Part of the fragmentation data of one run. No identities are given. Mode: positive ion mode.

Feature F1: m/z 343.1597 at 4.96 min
| m/z | rel. int. |
|---|---|
| 105.0329 | 48 |
| 107.0847 | 6 |
| 124.9948 | 4 |
| 147.0799 | 8 |
| 155.1269 | 5 |
| 163.0735 | 100 |
| 163.1850 | 5 |
| 164.0758 | 19 |
| 185.0698 | 5 |
| 190.0908 | 5 |
| 194.9929 | 6 |
| 202.0320 | 5 |
| 213.1771 | 5 |
| 225.0031 | 5 |
| 249.1918 | 5 |
| 304.2520 | 5 |
| 316.1499 | 6 |
| 341.2713 | 5 |

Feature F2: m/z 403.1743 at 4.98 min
| m/z | rel. int. |
|---|---|
| 105.0325 | 14 |
| 106.8647 | 8 |
| 129.0535 | 18 |
| 135.1210 | 8 |
| 153.0981 | 8 |
| 163.0703 | 12 |
| 183.1002 | 17 |
| 201.1100 | 37 |
| 202.1157 | 18 |
| 217.1240 | 8 |
| 225.1462 | 8 |
| 245.1037 | 9 |
| 255.1618 | 16 |
| 286.2056 | 10 |
| 303.0082 | 8 |
| 329.1516 | 9 |
| 401.2153 | 35 |
| 403.1700 | 100 |

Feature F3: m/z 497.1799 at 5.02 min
| m/z | rel. int. |
|---|---|
| 99.0788 | 7 |
| 129.0911 | 7 |
| 155.1072 | 7 |
| 228.0554 | 9 |
| 261.1088 | 35 |
| 262.1194 | 9 |
| 263.1150 | 8 |
| 280.0553 | 7 |
| 288.1783 | 7 |
| 310.1691 | 7 |
| 380.2014 | 7 |
| 421.2523 | 8 |
| 447.3435 | 8 |
| 461.3079 | 7 |
| 464.2704 | 7 |
| 481.3026 | 8 |
| 494.2784 | 11 |
| 497.1779 | 100 |

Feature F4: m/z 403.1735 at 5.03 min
| m/z | rel. int. |
|---|---|
| 142.1337 | 5 |
| 149.0205 | 5 |
| 161.1319 | 5 |
| 163.0810 | 8 |
| 193.0988 | 5 |
| 195.1236 | 5 |
| 199.0366 | 5 |
| 203.1049 | 5 |
| 217.9850 | 5 |
| 220.0918 | 5 |
| 228.1154 | 5 |
| 258.1242 | 7 |
| 269.2063 | 5 |
| 276.1266 | 5 |
| 288.1918 | 5 |
| 363.0591 | 5 |
| 401.2152 | 12 |
| 403.1722 | 100 |

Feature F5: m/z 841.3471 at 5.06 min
| m/z | rel. int. |
|---|---|
| 123.0840 | 10 |
| 141.0667 | 13 |
| 142.1242 | 10 |
| 169.0932 | 11 |
| 222.1405 | 11 |
| 223.1143 | 10 |
| 228.1214 | 10 |
| 315.1999 | 16 |
| 383.2312 | 10 |
| 389.1974 | 10 |
| 412.7349 | 11 |
| 481.2021 | 15 |
| 496.7819 | 10 |
| 504.5535 | 11 |
| 541.2469 | 19 |
| 631.3694 | 11 |
| 721.3008 | 14 |
| 841.3425 | 100 |

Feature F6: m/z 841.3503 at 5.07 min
| m/z | rel. int. |
|---|---|
| 105.0679 | 10 |
| 167.0761 | 9 |
| 169.0935 | 8 |
| 171.1116 | 8 |
| 181.1048 | 14 |
| 193.0988 | 16 |
| 195.1160 | 9 |
| 219.1413 | 9 |
| 221.0928 | 9 |
| 227.1196 | 10 |
| 337.2048 | 10 |
| 338.1620 | 10 |
| 365.1369 | 16 |
| 421.1923 | 20 |
| 426.2537 | 9 |
| 497.2474 | 9 |
| 597.3121 | 9 |
| 841.3446 | 100 |

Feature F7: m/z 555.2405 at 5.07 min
| m/z | rel. int. |
|---|---|
| 117.0716 | 8 |
| 121.0938 | 7 |
| 129.0189 | 7 |
| 129.0753 | 8 |
| 150.0972 | 6 |
| 155.1073 | 8 |
| 167.1429 | 8 |
| 173.1326 | 7 |
| 183.1062 | 8 |
| 217.1405 | 7 |
| 267.1552 | 8 |
| 287.1398 | 7 |
| 317.2164 | 7 |
| 337.0952 | 10 |
| 533.7370 | 8 |
| 536.3307 | 8 |
| 553.2872 | 9 |
| 555.2374 | 100 |

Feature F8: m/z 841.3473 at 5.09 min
| m/z | rel. int. |
|---|---|
| 117.0681 | 9 |
| 159.1143 | 9 |
| 169.0995 | 11 |
| 171.0831 | 14 |
| 195.1181 | 11 |
| 196.1201 | 13 |
| 237.1162 | 10 |
| 257.1127 | 11 |
| 269.1640 | 10 |
| 381.6684 | 11 |
| 447.2806 | 11 |
| 496.6758 | 10 |
| 541.2298 | 16 |
| 583.2034 | 10 |
| 602.2550 | 10 |
| 719.2734 | 11 |
| 838.4058 | 10 |
| 841.3497 | 100 |

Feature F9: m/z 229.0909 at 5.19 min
| m/z | rel. int. |
|---|---|
| 102.0916 | 6 |
| 127.1132 | 8 |
| 149.0833 | 6 |
| 159.0316 | 9 |
| 167.0030 | 6 |
| 169.1254 | 7 |
| 193.0353 | 6 |
| 197.0139 | 6 |
| 202.0661 | 8 |
| 203.0200 | 10 |
| 203.0548 | 8 |
| 206.0878 | 7 |
| 212.0902 | 7 |
| 220.0833 | 8 |
| 221.0321 | 9 |
| 227.0849 | 6 |
| 227.1302 | 10 |
| 229.0888 | 100 |

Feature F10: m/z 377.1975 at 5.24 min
| m/z | rel. int. |
|---|---|
| 105.0326 | 12 |
| 107.0828 | 1 |
| 111.0425 | 2 |
| 123.0435 | 4 |
| 129.0539 | 1 |
| 133.0843 | 2 |
| 135.1154 | 1 |
| 151.0953 | 1 |
| 177.0896 | 45 |
| 178.0930 | 5 |
| 179.0976 | 1 |
| 183.0996 | 4 |
| 191.1811 | 2 |
| 192.1781 | 1 |
| 201.1107 | 3 |
| 255.1592 | 2 |
| 377.1946 | 100 |

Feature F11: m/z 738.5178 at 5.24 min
| m/z | rel. int. |
|---|---|
| 123.1150 | 3 |
| 177.0871 | 3 |
| 225.2190 | 3 |
| 242.2443 | 3 |
| 276.2632 | 4 |
| 278.2795 | 7 |
| 279.2855 | 3 |
| 288.2679 | 6 |
| 290.2802 | 5 |
| 306.2739 | 5 |
| 308.2921 | 30 |
| 309.2959 | 5 |
| 326.3020 | 13 |
| 327.3076 | 8 |
| 344.3141 | 100 |
| 345.3169 | 24 |
| 346.3199 | 4 |
| 738.5104 | 3 |

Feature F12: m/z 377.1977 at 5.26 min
| m/z | rel. int. |
|---|---|
| 95.0868 | 3 |
| 105.0322 | 19 |
| 108.0870 | 1 |
| 109.0669 | 2 |
| 111.0447 | 4 |
| 123.0444 | 3 |
| 129.0528 | 1 |
| 135.1192 | 2 |
| 149.1342 | 1 |
| 165.0939 | 4 |
| 177.0898 | 37 |
| 178.0933 | 6 |
| 183.0995 | 2 |
| 191.1780 | 2 |
| 195.1282 | 1 |
| 201.1080 | 4 |
| 255.1528 | 3 |
| 377.1948 | 100 |

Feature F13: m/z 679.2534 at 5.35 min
| m/z | rel. int. |
|---|---|
| 149.0592 | 7 |
| 163.0740 | 4 |
| 244.0870 | 3 |
| 337.1028 | 53 |
| 338.1079 | 17 |
| 339.1102 | 4 |
| 362.3268 | 4 |
| 365.1343 | 100 |
| 365.2238 | 2 |
| 366.1372 | 16 |
| 367.1383 | 4 |
| 511.7733 | 2 |
| 526.2305 | 2 |

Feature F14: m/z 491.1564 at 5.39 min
| m/z | rel. int. |
|---|---|
| 105.0325 | 12 |
| 149.0584 | 19 |
| 160.9888 | 3 |
| 178.9997 | 2 |
| 249.0417 | 2 |
| 267.0534 | 5 |
| 334.0950 | 100 |
| 335.0978 | 8 |
| 336.0881 | 3 |
| 371.0784 | 9 |
| 389.0902 | 2 |
| 475.1047 | 15 |
| 476.1074 | 5 |

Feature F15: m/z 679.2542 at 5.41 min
| m/z | rel. int. |
|---|---|
| 197.0081 | 3 |
| 337.1031 | 48 |
| 338.1076 | 12 |
| 339.1016 | 3 |
| 365.1335 | 100 |
| 366.1363 | 31 |
| 367.1434 | 4 |
| 368.1504 | 2 |
| 503.3036 | 2 |
| 507.4378 | 2 |
| 665.3601 | 3 |

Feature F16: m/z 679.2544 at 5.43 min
| m/z | rel. int. |
|---|---|
| 109.1000 | 3 |
| 133.0950 | 3 |
| 150.0630 | 3 |
| 159.1217 | 3 |
| 163.0809 | 3 |
| 271.1021 | 4 |
| 320.2318 | 3 |
| 337.1024 | 53 |
| 338.1074 | 8 |
| 338.1597 | 3 |
| 339.1107 | 4 |
| 365.0314 | 3 |
| 365.1342 | 100 |
| 366.1365 | 24 |
| 367.1330 | 3 |
| 448.1973 | 3 |
| 478.2881 | 4 |
| 677.4262 | 4 |

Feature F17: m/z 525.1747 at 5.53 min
| m/z | rel. int. |
|---|---|
| 123.0818 | 5 |
| 157.0844 | 3 |
| 187.1474 | 4 |
| 198.2072 | 3 |
| 213.1453 | 3 |
| 293.2017 | 5 |
| 295.2444 | 3 |
| 331.1859 | 3 |
| 410.2932 | 3 |
| 457.3775 | 3 |
| 475.3752 | 4 |
| 489.3591 | 9 |
| 490.3488 | 4 |
| 493.3116 | 3 |
| 507.3571 | 4 |
| 508.3753 | 5 |
| 523.2991 | 6 |
| 525.1717 | 100 |

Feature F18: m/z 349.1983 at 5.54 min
| m/z | rel. int. |
|---|---|
| 149.0589 | 9 |
| 151.0926 | 7 |
| 166.0522 | 7 |
| 168.0771 | 9 |
| 170.0910 | 11 |
| 201.1147 | 8 |
| 202.1678 | 8 |
| 221.1223 | 8 |
| 268.1634 | 11 |
| 269.0268 | 9 |
| 283.2684 | 10 |
| 290.2576 | 7 |
| 293.1246 | 8 |
| 293.1642 | 8 |
| 331.2836 | 8 |
| 347.0894 | 10 |
| 347.3599 | 7 |
| 349.1964 | 100 |

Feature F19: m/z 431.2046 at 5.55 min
| m/z | rel. int. |
|---|---|
| 121.0631 | 4 |
| 127.0773 | 5 |
| 141.1163 | 5 |
| 147.1210 | 5 |
| 191.1037 | 8 |
| 195.1013 | 5 |
| 263.1924 | 5 |
| 291.1593 | 5 |
| 307.1303 | 8 |
| 323.1196 | 6 |
| 341.1285 | 20 |
| 342.1314 | 7 |
| 345.1255 | 6 |
| 359.1300 | 8 |
| 364.1508 | 6 |
| 397.2755 | 6 |
| 428.2494 | 5 |
| 431.2019 | 100 |

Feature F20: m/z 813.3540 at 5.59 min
| m/z | rel. int. |
|---|---|
| 147.1210 | 11 |
| 155.0889 | 13 |
| 169.0995 | 10 |
| 181.0998 | 11 |
| 223.0749 | 8 |
| 224.1496 | 10 |
| 251.1766 | 20 |
| 252.1823 | 12 |
| 280.0986 | 9 |
| 301.8572 | 9 |
| 311.1953 | 8 |
| 337.0989 | 10 |
| 453.2189 | 8 |
| 473.3013 | 8 |
| 503.3352 | 8 |
| 699.0176 | 8 |
| 811.4507 | 11 |
| 813.3493 | 100 |

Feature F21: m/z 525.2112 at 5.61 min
| m/z | rel. int. |
|---|---|
| 105.0374 | 5 |
| 141.0914 | 6 |
| 149.0930 | 5 |
| 157.0806 | 5 |
| 184.1058 | 5 |
| 192.1194 | 5 |
| 217.1641 | 5 |
| 225.0452 | 5 |
| 225.1585 | 5 |
| 226.1530 | 6 |
| 243.0262 | 5 |
| 267.1521 | 5 |
| 273.1647 | 6 |
| 346.2236 | 6 |
| 492.3698 | 8 |
| 507.5014 | 5 |
| 523.3542 | 6 |
| 525.2090 | 100 |

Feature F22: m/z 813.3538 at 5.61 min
| m/z | rel. int. |
|---|---|
| 91.0531 | 17 |
| 128.0655 | 8 |
| 141.0645 | 11 |
| 155.0851 | 11 |
| 156.0919 | 11 |
| 164.0856 | 10 |
| 181.0942 | 12 |
| 184.1179 | 8 |
| 185.1314 | 13 |
| 200.1242 | 9 |
| 255.1338 | 8 |
| 355.2039 | 10 |
| 393.2027 | 8 |
| 459.5320 | 8 |
| 570.7111 | 9 |
| 732.3472 | 8 |
| 733.3546 | 9 |
| 813.3477 | 100 |

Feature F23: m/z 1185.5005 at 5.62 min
| m/z | rel. int. |
|---|---|
| 205.0965 | 13 |
| 247.1478 | 22 |
| 285.1393 | 12 |
| 325.1884 | 11 |
| 383.2160 | 15 |
| 563.3036 | 11 |
| 585.2700 | 13 |
| 705.3220 | 14 |
| 825.3458 | 12 |
| 885.3912 | 17 |
| 945.4146 | 23 |
| 1005.4371 | 16 |
| 1006.4422 | 18 |
| 1065.4392 | 18 |
| 1125.4664 | 18 |
| 1181.5425 | 12 |
| 1182.5021 | 13 |
| 1185.4933 | 100 |

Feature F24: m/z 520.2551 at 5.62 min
| m/z | rel. int. |
|---|---|
| 91.0516 | 8 |
| 105.0328 | 26 |
| 117.0892 | 32 |
| 127.0707 | 10 |
| 137.1021 | 8 |
| 149.0202 | 12 |
| 163.0744 | 100 |
| 200.1209 | 8 |
| 207.0634 | 12 |
| 221.1173 | 16 |
| 313.2302 | 11 |
| 369.1334 | 16 |
| 379.1558 | 9 |
| 498.9916 | 13 |
| 517.2386 | 11 |
| 517.2924 | 11 |
| 517.3913 | 11 |
| 520.2537 | 12 |

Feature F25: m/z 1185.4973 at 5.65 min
| m/z | rel. int. |
|---|---|
| 119.0875 | 9 |
| 150.9632 | 9 |
| 201.1261 | 13 |
| 221.1287 | 18 |
| 257.1286 | 9 |
| 304.1760 | 15 |
| 645.3066 | 12 |
| 692.1015 | 11 |
| 765.3472 | 17 |
| 825.3629 | 9 |
| 885.3795 | 10 |
| 1005.4183 | 19 |
| 1006.4287 | 12 |
| 1065.4622 | 12 |
| 1066.4451 | 10 |
| 1067.4471 | 13 |
| 1181.5377 | 9 |
| 1185.4944 | 100 |

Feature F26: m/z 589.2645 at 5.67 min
| m/z | rel. int. |
|---|---|
| 150.0582 | 10 |
| 155.0701 | 8 |
| 175.1559 | 10 |
| 191.0708 | 8 |
| 212.0149 | 8 |
| 261.1065 | 11 |
| 272.1173 | 9 |
| 321.0615 | 10 |
| 351.1195 | 13 |
| 352.1248 | 13 |
| 384.2438 | 8 |
| 410.3249 | 35 |
| 439.1439 | 12 |
| 509.2086 | 8 |
| 572.3804 | 11 |
| 574.7358 | 8 |
| 587.3867 | 24 |
| 589.2609 | 100 |

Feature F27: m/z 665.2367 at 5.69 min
| m/z | rel. int. |
|---|---|
| 189.0370 | 7 |
| 205.0329 | 7 |
| 217.0789 | 7 |
| 311.1888 | 8 |
| 315.1857 | 8 |
| 337.1010 | 66 |
| 338.1009 | 16 |
| 339.1043 | 8 |
| 351.1183 | 100 |
| 352.1213 | 38 |
| 353.1310 | 10 |
| 365.1353 | 18 |
| 366.1376 | 11 |
| 370.0398 | 7 |
| 411.1988 | 8 |
| 515.7796 | 7 |
| 663.3352 | 10 |
| 663.3703 | 14 |

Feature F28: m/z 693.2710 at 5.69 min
| m/z | rel. int. |
|---|---|
| 106.0729 | 7 |
| 112.0856 | 8 |
| 163.0657 | 8 |
| 199.1291 | 9 |
| 229.0893 | 7 |
| 233.1272 | 8 |
| 332.1599 | 8 |
| 334.0794 | 8 |
| 351.1182 | 77 |
| 352.1231 | 12 |
| 353.1643 | 8 |
| 365.1351 | 100 |
| 366.1401 | 14 |
| 375.2169 | 10 |
| 381.1059 | 11 |
| 553.3425 | 7 |
| 593.3776 | 10 |
| 639.4207 | 7 |

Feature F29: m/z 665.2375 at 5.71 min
| m/z | rel. int. |
|---|---|
| 133.0790 | 8 |
| 141.1170 | 16 |
| 150.0679 | 9 |
| 199.1544 | 8 |
| 213.0438 | 8 |
| 313.1947 | 7 |
| 337.1035 | 71 |
| 338.1052 | 25 |
| 339.0948 | 10 |
| 351.1188 | 100 |
| 352.1182 | 28 |
| 365.1419 | 9 |
| 385.6832 | 8 |
| 400.0820 | 8 |
| 411.2619 | 8 |
| 506.4085 | 9 |
| 556.0866 | 8 |
| 663.3639 | 11 |

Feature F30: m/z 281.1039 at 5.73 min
| m/z | rel. int. |
|---|---|
| 101.0637 | 9 |
| 105.0305 | 18 |
| 111.0444 | 8 |
| 114.0921 | 8 |
| 132.9736 | 9 |
| 147.1163 | 9 |
| 167.0016 | 21 |
| 169.0194 | 9 |
| 185.0132 | 22 |
| 190.0554 | 8 |
| 201.0501 | 9 |
| 203.0207 | 14 |
| 204.9620 | 8 |
| 217.0791 | 9 |
| 226.0823 | 22 |
| 265.0569 | 8 |
| 275.0811 | 15 |
| 281.1031 | 100 |

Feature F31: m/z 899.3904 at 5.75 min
| m/z | rel. int. |
|---|---|
| 92.0598 | 9 |
| 105.0685 | 15 |
| 128.0609 | 9 |
| 129.0632 | 10 |
| 143.0880 | 10 |
| 155.0881 | 10 |
| 159.0893 | 11 |
| 187.1149 | 9 |
| 232.1418 | 10 |
| 251.1764 | 10 |
| 277.1890 | 20 |
| 337.2131 | 13 |
| 539.2652 | 13 |
| 599.2720 | 12 |
| 659.2982 | 9 |
| 779.3356 | 11 |
| 897.3667 | 15 |
| 899.3872 | 100 |

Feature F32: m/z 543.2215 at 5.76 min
| m/z | rel. int. |
|---|---|
| 137.0601 | 7 |
| 171.0986 | 7 |
| 173.0912 | 6 |
| 187.1095 | 7 |
| 281.2577 | 7 |
| 328.9791 | 8 |
| 329.1522 | 7 |
| 337.0934 | 10 |
| 426.1716 | 7 |
| 442.4833 | 7 |
| 480.9880 | 7 |
| 498.4956 | 15 |
| 507.5010 | 26 |
| 511.9941 | 8 |
| 520.0239 | 7 |
| 525.3373 | 13 |
| 540.1914 | 7 |
| 543.2189 | 100 |

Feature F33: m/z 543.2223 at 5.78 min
| m/z | rel. int. |
|---|---|
| 143.0857 | 10 |
| 177.0917 | 17 |
| 201.1486 | 11 |
| 261.1062 | 17 |
| 262.1057 | 16 |
| 331.1823 | 12 |
| 337.1091 | 19 |
| 400.7026 | 10 |
| 487.3530 | 14 |
| 489.3621 | 14 |
| 498.4923 | 15 |
| 505.3487 | 12 |
| 519.1717 | 13 |
| 540.1811 | 20 |
| 541.1821 | 10 |
| 541.2823 | 12 |
| 541.3475 | 12 |
| 543.2181 | 100 |

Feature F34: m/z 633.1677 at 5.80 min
| m/z | rel. int. |
|---|---|
| 105.0307 | 4 |
| 163.0742 | 5 |
| 307.0931 | 100 |
| 308.0965 | 21 |
| 309.1017 | 4 |
| 349.0586 | 33 |
| 350.0609 | 12 |
| 367.0705 | 4 |

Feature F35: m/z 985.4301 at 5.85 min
| m/z | rel. int. |
|---|---|
| 91.0553 | 8 |
| 111.1175 | 8 |
| 119.0857 | 11 |
| 135.1142 | 9 |
| 155.0859 | 12 |
| 171.1164 | 14 |
| 241.1576 | 12 |
| 271.1802 | 9 |
| 505.2425 | 11 |
| 565.2761 | 10 |
| 615.1001 | 9 |
| 671.4395 | 10 |
| 672.4616 | 10 |
| 685.3080 | 13 |
| 747.3618 | 8 |
| 981.4767 | 14 |
| 983.3841 | 10 |
| 985.4267 | 100 |

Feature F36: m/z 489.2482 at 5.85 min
| m/z | rel. int. |
|---|---|
| 246.2319 | 7 |
| 253.1400 | 6 |
| 265.1410 | 7 |
| 289.1714 | 6 |
| 295.2206 | 7 |
| 313.2264 | 8 |
| 320.1396 | 7 |
| 337.1025 | 7 |
| 365.9096 | 8 |
| 391.6999 | 6 |
| 455.3495 | 9 |
| 469.3314 | 9 |
| 472.2897 | 7 |
| 486.4011 | 6 |
| 487.0634 | 7 |
| 487.2871 | 10 |
| 487.3396 | 15 |
| 489.2437 | 100 |

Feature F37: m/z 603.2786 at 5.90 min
| m/z | rel. int. |
|---|---|
| 105.0325 | 16 |
| 120.0765 | 6 |
| 163.0733 | 12 |
| 211.0665 | 7 |
| 227.1271 | 8 |
| 259.0860 | 11 |
| 261.1060 | 47 |
| 262.1103 | 11 |
| 271.1246 | 6 |
| 293.2122 | 9 |
| 296.1711 | 7 |
| 335.1871 | 8 |
| 365.1336 | 100 |
| 366.1363 | 16 |
| 410.2307 | 6 |
| 421.2444 | 6 |
| 600.4260 | 7 |
| 603.2749 | 58 |

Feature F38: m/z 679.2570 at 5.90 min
| m/z | rel. int. |
|---|---|
| 105.0323 | 4 |
| 163.0737 | 2 |
| 237.0536 | 2 |
| 317.1720 | 7 |
| 335.1864 | 5 |
| 336.1883 | 2 |
| 337.1033 | 100 |
| 337.1946 | 5 |
| 337.2426 | 2 |
| 338.1056 | 27 |
| 339.1101 | 6 |
| 341.2090 | 3 |
| 353.1952 | 7 |
| 365.1352 | 60 |
| 366.1379 | 18 |
| 367.1372 | 2 |
| 677.3344 | 6 |
| 679.2550 | 2 |

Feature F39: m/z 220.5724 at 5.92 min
| m/z | rel. int. |
|---|---|
| 105.0329 | 77 |
| 106.0362 | 9 |
| 130.9751 | 9 |
| 131.0001 | 9 |
| 139.0457 | 9 |
| 150.9803 | 18 |
| 160.9892 | 23 |
| 161.0285 | 10 |
| 161.9941 | 9 |
| 179.0005 | 25 |
| 191.0541 | 9 |
| 195.0487 | 9 |
| 196.9414 | 9 |
| 197.0119 | 20 |
| 209.0630 | 100 |
| 210.0680 | 18 |
| 215.0218 | 14 |
| 218.0673 | 41 |

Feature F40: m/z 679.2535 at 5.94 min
| m/z | rel. int. |
|---|---|
| 335.1773 | 3 |
| 335.2142 | 2 |
| 337.1038 | 100 |
| 338.1052 | 24 |
| 365.1340 | 69 |
| 366.1374 | 16 |

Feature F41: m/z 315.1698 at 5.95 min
| m/z | rel. int. |
|---|---|
| 105.0324 | 35 |
| 106.0348 | 4 |
| 149.0585 | 100 |
| 150.0611 | 15 |
| 151.0388 | 4 |
| 164.0574 | 4 |
| 175.0108 | 4 |
| 177.0887 | 13 |
| 178.0913 | 4 |
| 201.1570 | 5 |
| 209.0350 | 3 |
| 217.1814 | 4 |
| 237.0381 | 4 |
| 281.2510 | 5 |
| 283.0878 | 4 |
| 294.0943 | 4 |
| 313.1643 | 8 |
| 315.1683 | 42 |

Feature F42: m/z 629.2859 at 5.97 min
| m/z | rel. int. |
|---|---|
| 127.1131 | 10 |
| 177.0898 | 18 |
| 209.1126 | 12 |
| 233.1891 | 13 |
| 265.1732 | 11 |
| 315.1610 | 21 |
| 318.2413 | 12 |
| 326.2010 | 10 |
| 337.1030 | 100 |
| 338.1074 | 32 |
| 365.1303 | 20 |
| 406.3176 | 10 |
| 407.0568 | 10 |
| 413.0661 | 10 |
| 562.8204 | 10 |
| 591.3822 | 10 |
| 618.8962 | 10 |
| 621.3859 | 16 |

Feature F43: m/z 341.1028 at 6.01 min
| m/z | rel. int. |
|---|---|
| 100.0747 | 4 |
| 105.0306 | 26 |
| 109.0980 | 7 |
| 154.0345 | 6 |
| 163.0736 | 100 |
| 164.0784 | 12 |
| 176.1123 | 5 |
| 193.0822 | 5 |
| 203.0338 | 5 |
| 205.1070 | 6 |
| 217.0760 | 5 |
| 249.1638 | 5 |
| 253.0230 | 6 |
| 279.2275 | 5 |
| 300.2049 | 5 |
| 307.2628 | 5 |
| 338.1034 | 6 |
| 339.1014 | 7 |

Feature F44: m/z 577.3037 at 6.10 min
| m/z | rel. int. |
|---|---|
| 101.0576 | 4 |
| 105.0330 | 26 |
| 111.0433 | 6 |
| 119.0850 | 3 |
| 123.0431 | 5 |
| 129.0534 | 3 |
| 177.0892 | 95 |
| 178.0936 | 9 |
| 201.1116 | 5 |
| 202.1197 | 2 |
| 203.0139 | 2 |
| 209.1528 | 3 |
| 255.1533 | 3 |
| 278.1122 | 2 |
| 365.1341 | 7 |
| 377.1935 | 10 |
| 378.1944 | 2 |
| 577.3002 | 100 |

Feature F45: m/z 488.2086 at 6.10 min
| m/z | rel. int. |
|---|---|
| 105.0326 | 10 |
| 177.0898 | 8 |
| 203.0195 | 2 |
| 226.0839 | 5 |
| 229.0918 | 3 |
| 241.0735 | 2 |
| 257.0685 | 7 |
| 275.0792 | 11 |
| 317.1324 | 100 |
| 318.1335 | 7 |
| 319.1264 | 3 |
| 361.0963 | 3 |
| 379.1057 | 3 |
| 385.1172 | 5 |
| 439.1632 | 3 |
| 457.1743 | 19 |
| 458.1766 | 4 |

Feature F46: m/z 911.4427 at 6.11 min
| m/z | rel. int. |
|---|---|
| 177.0892 | 4 |
| 281.1033 | 6 |
| 317.1324 | 100 |
| 318.1352 | 10 |
| 319.1278 | 3 |
| 377.1965 | 2 |
| 457.1731 | 10 |
| 458.1768 | 3 |
| 614.2853 | 59 |
| 614.7867 | 40 |
| 615.2863 | 20 |
| 615.7911 | 7 |
| 616.2837 | 2 |
| 616.7880 | 2 |

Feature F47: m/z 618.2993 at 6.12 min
| m/z | rel. int. |
|---|---|
| 105.0321 | 10 |
| 106.0320 | 4 |
| 111.0425 | 7 |
| 112.0442 | 5 |
| 123.0446 | 4 |
| 177.0888 | 14 |
| 201.1111 | 7 |
| 257.0701 | 4 |
| 275.0792 | 4 |
| 317.1313 | 8 |
| 318.1340 | 6 |
| 320.1383 | 15 |
| 325.1191 | 4 |
| 326.1157 | 4 |
| 457.1834 | 4 |
| 601.3234 | 17 |
| 602.3237 | 8 |
| 618.2947 | 100 |

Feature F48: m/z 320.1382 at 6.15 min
| m/z | rel. int. |
|---|---|
| 111.0441 | 9 |
| 111.1153 | 8 |
| 151.0950 | 7 |
| 159.0340 | 7 |
| 180.0707 | 8 |
| 201.1088 | 7 |
| 215.0216 | 8 |
| 218.9694 | 8 |
| 223.0944 | 7 |
| 245.0353 | 7 |
| 259.0768 | 8 |
| 275.0783 | 34 |
| 276.1364 | 8 |
| 297.0783 | 8 |
| 305.2135 | 7 |
| 318.2133 | 7 |
| 318.2427 | 7 |
| 320.1368 | 100 |

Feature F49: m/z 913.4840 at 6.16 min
| m/z | rel. int. |
|---|---|
| 158.1027 | 8 |
| 190.1265 | 9 |
| 209.0263 | 9 |
| 231.0253 | 10 |
| 311.1257 | 8 |
| 321.1184 | 9 |
| 337.9388 | 11 |
| 351.2018 | 10 |
| 365.1187 | 9 |
| 380.0967 | 9 |
| 423.1927 | 9 |
| 431.7880 | 9 |
| 441.2103 | 16 |
| 641.3105 | 9 |
| 695.3571 | 10 |
| 696.3515 | 9 |
| 743.3588 | 10 |
| 913.4737 | 100 |

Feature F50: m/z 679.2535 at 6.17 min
| m/z | rel. int. |
|---|---|
| 337.1024 | 39 |
| 337.2057 | 4 |
| 338.1046 | 14 |
| 365.1346 | 100 |
| 366.1372 | 24 |
| 367.1378 | 5 |

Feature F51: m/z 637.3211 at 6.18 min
| m/z | rel. int. |
|---|---|
| 129.0595 | 6 |
| 291.2068 | 6 |
| 337.1016 | 30 |
| 337.2019 | 9 |
| 338.1117 | 9 |
| 355.2125 | 7 |
| 365.1340 | 15 |
| 366.1398 | 8 |
| 382.2317 | 6 |
| 403.7090 | 6 |
| 439.2522 | 6 |
| 477.2867 | 6 |
| 617.3395 | 6 |
| 634.3153 | 6 |
| 634.3727 | 7 |
| 634.8362 | 6 |
| 635.4646 | 6 |
| 637.3185 | 100 |

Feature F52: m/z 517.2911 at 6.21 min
| m/z | rel. int. |
|---|---|
| 91.0533 | 4 |
| 97.0674 | 5 |
| 111.0461 | 4 |
| 129.0685 | 5 |
| 150.1288 | 4 |
| 177.0898 | 5 |
| 195.0318 | 5 |
| 197.0081 | 5 |
| 205.0955 | 4 |
| 215.1294 | 4 |
| 363.1877 | 5 |
| 377.1372 | 5 |
| 397.2238 | 5 |
| 481.3455 | 7 |
| 501.3132 | 7 |
| 515.2975 | 8 |
| 515.3732 | 6 |
| 517.2876 | 100 |

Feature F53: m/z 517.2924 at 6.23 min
| m/z | rel. int. |
|---|---|
| 101.0576 | 9 |
| 105.0296 | 5 |
| 111.0416 | 13 |
| 147.0776 | 5 |
| 166.0958 | 5 |
| 191.1449 | 6 |
| 203.1272 | 5 |
| 215.1790 | 5 |
| 227.1254 | 10 |
| 245.1342 | 9 |
| 283.1193 | 5 |
| 285.0278 | 5 |
| 293.2056 | 5 |
| 311.2622 | 5 |
| 313.1607 | 7 |
| 498.2363 | 5 |
| 515.3696 | 8 |
| 517.2875 | 100 |

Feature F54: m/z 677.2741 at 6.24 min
| m/z | rel. int. |
|---|---|
| 105.0362 | 3 |
| 147.0318 | 3 |
| 152.9802 | 3 |
| 181.1230 | 3 |
| 243.1603 | 7 |
| 315.1232 | 4 |
| 335.1195 | 4 |
| 337.1021 | 46 |
| 338.1054 | 10 |
| 343.1470 | 3 |
| 365.1339 | 100 |
| 366.1372 | 24 |
| 367.2463 | 11 |
| 379.1399 | 4 |
| 398.7231 | 3 |
| 481.1971 | 3 |
| 601.3110 | 3 |
| 674.4660 | 4 |

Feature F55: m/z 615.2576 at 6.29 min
| m/z | rel. int. |
|---|---|
| 105.0333 | 4 |
| 106.0361 | 3 |
| 141.0691 | 3 |
| 177.0913 | 4 |
| 227.1975 | 5 |
| 301.1395 | 5 |
| 302.1443 | 3 |
| 336.2247 | 3 |
| 337.1034 | 100 |
| 337.2279 | 3 |
| 338.1046 | 25 |
| 339.1096 | 6 |
| 341.2069 | 4 |
| 451.6895 | 3 |
| 471.2599 | 3 |
| 505.2461 | 3 |
| 612.4869 | 3 |
| 613.4077 | 3 |

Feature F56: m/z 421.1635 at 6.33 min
| m/z | rel. int. |
|---|---|
| 119.0829 | 7 |
| 141.1140 | 8 |
| 169.1875 | 7 |
| 195.1182 | 8 |
| 197.0558 | 7 |
| 245.2286 | 7 |
| 251.0568 | 8 |
| 296.1028 | 7 |
| 311.2452 | 7 |
| 326.6647 | 8 |
| 339.2327 | 7 |
| 341.2655 | 100 |
| 342.0118 | 8 |
| 342.2699 | 19 |
| 365.1534 | 7 |
| 395.2969 | 8 |
| 401.2119 | 15 |
| 421.1583 | 28 |

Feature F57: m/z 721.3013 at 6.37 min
| m/z | rel. int. |
|---|---|
| 105.0331 | 28 |
| 111.0430 | 27 |
| 165.0880 | 14 |
| 177.0899 | 91 |
| 178.0936 | 14 |
| 183.1035 | 13 |
| 201.1101 | 45 |
| 365.1328 | 71 |
| 366.1345 | 49 |
| 377.1923 | 53 |
| 378.1984 | 15 |
| 379.1498 | 100 |
| 380.1533 | 20 |
| 401.2152 | 69 |
| 402.2159 | 18 |
| 505.2390 | 13 |
| 577.3010 | 49 |
| 578.2988 | 37 |

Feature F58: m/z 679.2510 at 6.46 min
| m/z | rel. int. |
|---|---|
| 127.1468 | 3 |
| 146.0907 | 4 |
| 175.0848 | 3 |
| 180.1401 | 3 |
| 190.1156 | 5 |
| 237.1544 | 3 |
| 255.1901 | 4 |
| 285.2159 | 3 |
| 337.1029 | 75 |
| 337.1531 | 5 |
| 338.1087 | 9 |
| 353.1942 | 5 |
| 365.1343 | 100 |
| 366.1362 | 16 |
| 367.1410 | 6 |
| 367.2346 | 4 |
| 368.1568 | 4 |
| 471.3438 | 5 |

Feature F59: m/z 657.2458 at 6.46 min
| m/z | rel. int. |
|---|---|
| 105.0317 | 68 |
| 107.0848 | 35 |
| 122.0583 | 30 |
| 134.1015 | 32 |
| 177.1099 | 38 |
| 207.0620 | 30 |
| 239.0626 | 30 |
| 247.1343 | 30 |
| 251.1353 | 33 |
| 315.2845 | 41 |
| 356.2385 | 44 |
| 365.1324 | 71 |
| 459.2729 | 48 |
| 472.3506 | 32 |
| 639.4616 | 48 |
| 641.4785 | 100 |
| 642.4874 | 35 |
| 657.2530 | 38 |

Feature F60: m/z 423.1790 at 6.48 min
| m/z | rel. int. |
|---|---|
| 105.0323 | 9 |
| 106.0381 | 5 |
| 163.0684 | 5 |
| 177.0891 | 22 |
| 181.0968 | 5 |
| 217.0760 | 5 |
| 276.1068 | 5 |
| 298.7393 | 5 |
| 301.1393 | 5 |
| 339.1571 | 6 |
| 353.1933 | 8 |
| 365.1433 | 5 |
| 381.1946 | 5 |
| 420.2778 | 14 |
| 421.1514 | 5 |
| 421.2278 | 5 |
| 421.2896 | 8 |
| 423.1757 | 100 |

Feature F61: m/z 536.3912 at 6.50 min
| m/z | rel. int. |
|---|---|
| 137.0997 | 12 |
| 255.1432 | 13 |
| 264.0996 | 14 |
| 309.2106 | 15 |
| 421.2525 | 12 |
| 436.7808 | 12 |
| 439.2483 | 18 |
| 508.3433 | 13 |
| 521.3386 | 13 |
| 527.8710 | 48 |
| 528.8675 | 20 |
| 530.8488 | 19 |
| 533.3796 | 22 |
| 534.0311 | 13 |
| 534.3401 | 33 |
| 534.6959 | 12 |
| 534.8321 | 36 |
| 536.3885 | 100 |

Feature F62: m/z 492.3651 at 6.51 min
| m/z | rel. int. |
|---|---|
| 278.1256 | 10 |
| 289.1602 | 12 |
| 298.1725 | 10 |
| 320.7402 | 14 |
| 367.7565 | 10 |
| 392.7488 | 14 |
| 459.3911 | 12 |
| 483.8467 | 77 |
| 484.3496 | 73 |
| 484.4388 | 10 |
| 484.8403 | 12 |
| 486.3217 | 39 |
| 486.6599 | 13 |
| 486.8315 | 21 |
| 490.0246 | 10 |
| 490.3073 | 18 |
| 490.8117 | 13 |
| 492.3637 | 100 |

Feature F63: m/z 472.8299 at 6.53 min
| m/z | rel. int. |
|---|---|
| 133.0851 | 24 |
| 177.1112 | 39 |
| 183.2103 | 17 |
| 362.2302 | 23 |
| 370.7391 | 26 |
| 443.2697 | 17 |
| 453.3180 | 23 |
| 461.8374 | 66 |
| 462.3326 | 38 |
| 462.8368 | 24 |
| 463.2704 | 16 |
| 463.3376 | 30 |
| 464.3122 | 55 |
| 464.8205 | 47 |
| 465.3049 | 18 |
| 470.3473 | 38 |
| 470.8529 | 20 |
| 472.8261 | 100 |

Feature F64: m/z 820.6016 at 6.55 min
| m/z | rel. int. |
|---|---|
| 109.0628 | 3 |
| 118.0935 | 3 |
| 127.1447 | 3 |
| 161.1169 | 3 |
| 175.0968 | 5 |
| 177.1104 | 6 |
| 227.1257 | 4 |
| 257.2455 | 4 |
| 315.2954 | 3 |
| 353.2117 | 3 |
| 399.2357 | 3 |
| 432.7308 | 3 |
| 524.1216 | 3 |
| 629.8521 | 3 |
| 803.5692 | 6 |
| 804.5727 | 5 |
| 817.5896 | 5 |
| 820.5968 | 100 |

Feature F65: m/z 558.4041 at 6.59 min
| m/z | rel. int. |
|---|---|
| 102.0663 | 5 |
| 124.0743 | 5 |
| 133.0874 | 7 |
| 163.0722 | 6 |
| 177.1117 | 6 |
| 219.1404 | 5 |
| 261.1125 | 6 |
| 333.1866 | 6 |
| 360.2503 | 5 |
| 458.7884 | 6 |
| 549.8893 | 37 |
| 550.3911 | 19 |
| 550.8879 | 8 |
| 552.3664 | 6 |
| 552.8623 | 11 |
| 555.4029 | 6 |
| 556.4441 | 16 |
| 558.4020 | 100 |

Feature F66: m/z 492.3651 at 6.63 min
| m/z | rel. int. |
|---|---|
| 133.0844 | 27 |
| 149.1319 | 6 |
| 177.1139 | 9 |
| 221.1343 | 10 |
| 309.1903 | 6 |
| 384.2355 | 15 |
| 384.7341 | 6 |
| 392.7465 | 9 |
| 395.2262 | 15 |
| 483.8484 | 91 |
| 484.3490 | 60 |
| 484.8509 | 21 |
| 486.3231 | 34 |
| 486.8291 | 18 |
| 487.3322 | 6 |
| 489.3519 | 7 |
| 489.3645 | 9 |
| 492.3625 | 100 |

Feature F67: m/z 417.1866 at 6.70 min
| m/z | rel. int. |
|---|---|
| 101.0602 | 3 |
| 105.0321 | 13 |
| 123.0425 | 3 |
| 177.0914 | 14 |
| 201.1104 | 4 |
| 228.1348 | 2 |
| 257.0695 | 11 |
| 258.0700 | 2 |
| 259.0814 | 2 |
| 273.1672 | 2 |
| 275.0786 | 18 |
| 276.0797 | 3 |
| 318.1976 | 3 |
| 377.1967 | 3 |
| 379.1035 | 2 |
| 385.1169 | 3 |
| 386.1194 | 2 |
| 417.1847 | 100 |

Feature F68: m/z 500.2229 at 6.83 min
| m/z | rel. int. |
|---|---|
| 105.0332 | 30 |
| 106.0347 | 3 |
| 123.0420 | 5 |
| 177.0904 | 100 |
| 178.0934 | 15 |
| 179.0957 | 3 |
| 377.1949 | 15 |
| 378.1973 | 6 |
| 497.2706 | 5 |
| 497.8132 | 3 |
| 498.2667 | 2 |

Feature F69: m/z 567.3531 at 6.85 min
| m/z | rel. int. |
|---|---|
| 133.0846 | 12 |
| 177.1100 | 11 |
| 183.2089 | 5 |
| 221.1374 | 8 |
| 239.1497 | 3 |
| 266.1649 | 3 |
| 271.2574 | 6 |
| 283.1769 | 3 |
| 284.1727 | 3 |
| 315.2894 | 5 |
| 327.1960 | 4 |
| 353.2144 | 4 |
| 371.2263 | 48 |
| 372.2317 | 5 |
| 377.3286 | 3 |
| 553.4307 | 100 |
| 554.4337 | 21 |
| 567.3500 | 29 |

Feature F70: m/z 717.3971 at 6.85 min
| m/z | rel. int. |
|---|---|
| 137.0833 | 7 |
| 201.1185 | 7 |
| 212.9509 | 9 |
| 227.1256 | 7 |
| 243.1500 | 7 |
| 244.1461 | 7 |
| 305.0714 | 7 |
| 337.1010 | 7 |
| 419.1088 | 8 |
| 489.2246 | 7 |
| 495.2581 | 23 |
| 496.2556 | 9 |
| 512.2729 | 8 |
| 513.2689 | 13 |
| 699.4749 | 9 |
| 715.3939 | 12 |
| 715.4407 | 9 |
| 717.3931 | 100 |

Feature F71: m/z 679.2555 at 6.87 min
| m/z | rel. int. |
|---|---|
| 105.0678 | 3 |
| 171.1011 | 3 |
| 176.0990 | 3 |
| 177.0950 | 4 |
| 185.0942 | 3 |
| 211.0923 | 3 |
| 283.1679 | 3 |
| 317.1193 | 3 |
| 337.1035 | 31 |
| 338.1109 | 14 |
| 365.1339 | 100 |
| 366.1389 | 19 |
| 367.1369 | 3 |
| 369.2599 | 4 |
| 381.2548 | 5 |
| 641.4451 | 3 |
| 642.4677 | 3 |
| 669.3713 | 3 |

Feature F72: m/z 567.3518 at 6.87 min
| m/z | rel. int. |
|---|---|
| 127.1490 | 3 |
| 133.0835 | 18 |
| 177.1104 | 9 |
| 181.1956 | 3 |
| 183.2075 | 5 |
| 221.1381 | 5 |
| 227.2371 | 3 |
| 265.1615 | 3 |
| 271.2644 | 4 |
| 283.1657 | 4 |
| 309.1887 | 5 |
| 315.2885 | 6 |
| 327.1978 | 3 |
| 371.2258 | 36 |
| 372.2297 | 5 |
| 553.4286 | 100 |
| 554.4353 | 12 |
| 567.3470 | 8 |

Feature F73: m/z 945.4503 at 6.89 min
| m/z | rel. int. |
|---|---|
| 105.0352 | 8 |
| 129.0511 | 5 |
| 151.1096 | 4 |
| 177.0891 | 8 |
| 201.1109 | 5 |
| 255.1651 | 7 |
| 401.2147 | 4 |
| 474.8333 | 4 |
| 545.2382 | 6 |
| 569.2639 | 5 |
| 599.2726 | 4 |
| 623.3022 | 7 |
| 745.3406 | 10 |
| 746.3560 | 5 |
| 799.3926 | 5 |
| 941.4832 | 5 |
| 942.4900 | 8 |
| 945.4448 | 100 |

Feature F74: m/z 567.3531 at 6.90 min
| m/z | rel. int. |
|---|---|
| 105.0316 | 5 |
| 133.0858 | 16 |
| 177.0884 | 7 |
| 181.0913 | 5 |
| 183.2029 | 8 |
| 243.1600 | 9 |
| 263.9540 | 5 |
| 281.2408 | 6 |
| 283.1713 | 7 |
| 312.2664 | 5 |
| 371.2239 | 12 |
| 377.1928 | 5 |
| 465.3716 | 5 |
| 553.4284 | 41 |
| 554.4302 | 5 |
| 559.3730 | 5 |
| 564.3448 | 4 |
| 567.3472 | 100 |

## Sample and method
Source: Homo sapiens
Instrument: maXis
Preparation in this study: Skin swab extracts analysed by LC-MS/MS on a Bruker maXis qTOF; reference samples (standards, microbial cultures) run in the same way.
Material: skin swab
Study: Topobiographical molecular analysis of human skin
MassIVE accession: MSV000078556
